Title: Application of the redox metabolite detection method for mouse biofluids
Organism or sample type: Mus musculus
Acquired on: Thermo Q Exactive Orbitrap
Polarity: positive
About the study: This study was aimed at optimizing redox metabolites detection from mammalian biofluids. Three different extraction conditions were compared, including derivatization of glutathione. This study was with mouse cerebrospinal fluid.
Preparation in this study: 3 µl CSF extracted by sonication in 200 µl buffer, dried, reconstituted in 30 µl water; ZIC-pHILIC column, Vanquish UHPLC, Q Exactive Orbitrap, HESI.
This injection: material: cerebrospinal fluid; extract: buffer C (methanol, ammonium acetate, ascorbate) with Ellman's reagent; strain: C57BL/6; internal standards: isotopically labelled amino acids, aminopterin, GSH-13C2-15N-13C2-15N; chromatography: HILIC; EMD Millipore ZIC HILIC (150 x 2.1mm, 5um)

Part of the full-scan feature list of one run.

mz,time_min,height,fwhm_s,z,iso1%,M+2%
185.092,16.67,6.2e4,8,-,-,-
177.039,16.67,5.1e4,9,-,-,-
434.935,16.67,4.1e4,14,-,-,-
143.081,16.67,2.9e4,51,-,-,-
141.066,16.67,2.3e4,201,-,-,-
132.077,16.67,2.3e4,18,-,-,-
249.108,16.67,2.3e4,9,-,-,-
484.906,16.67,1.9e4,39,-,-,-
367.005,16.70,6.8e4,6,-,-,-
214.091,16.70,5.0e4,54,-,-,-
442.036,16.70,4.2e4,8,-,-,-
240.096,16.70,3.6e4,27,-,-,-
221.110,16.70,2.9e4,12,-,-,-
154.086,16.70,2.5e4,226,-,-,-
442.938,16.70,2.1e4,29,-,-,-
126.066,16.70,2.0e4,47,-,-,-
475.952,16.72,3.9e4,38,-,-,-
138.055,16.72,3.1e4,57,-,-,-
125.038,16.72,2.9e4,27,-,-,-
180.044,16.75,2.7e4,26,-,-,-
656.875,16.75,2.3e4,35,-,-,-
462.925,16.77,1.0e5,30,1,20,-
98.984,16.77,3.0e4,21,-,-,-
480.922,16.77,2.0e4,35,-,-,-
497.934,16.80,5.1e4,35,-,-,-
118.086,16.80,2.9e4,51,-,-,-
448.290,16.80,2.8e4,92,-,-,-
516.979,16.80,2.7e4,44,-,-,-
185.184,16.80,2.4e4,21,-,-,-
616.883,16.80,2.2e4,27,-,-,-
390.877,16.80,2.1e4,9,-,-,-
478.898,16.80,2.1e4,8,-,-,-
239.102,16.80,1.9e4,26,-,-,-
284.196,16.82,9.6e4,169,1,18,-
165.087,16.82,8.8e4,8,-,-,-
496.900,16.82,3.9e4,27,-,-,-
664.461,16.82,2.8e4,69,-,-,-
112.039,16.82,2.5e4,151,-,-,-
836.911,16.82,2.5e4,12,-,-,-
482.404,16.82,2.2e4,143,-,-,-
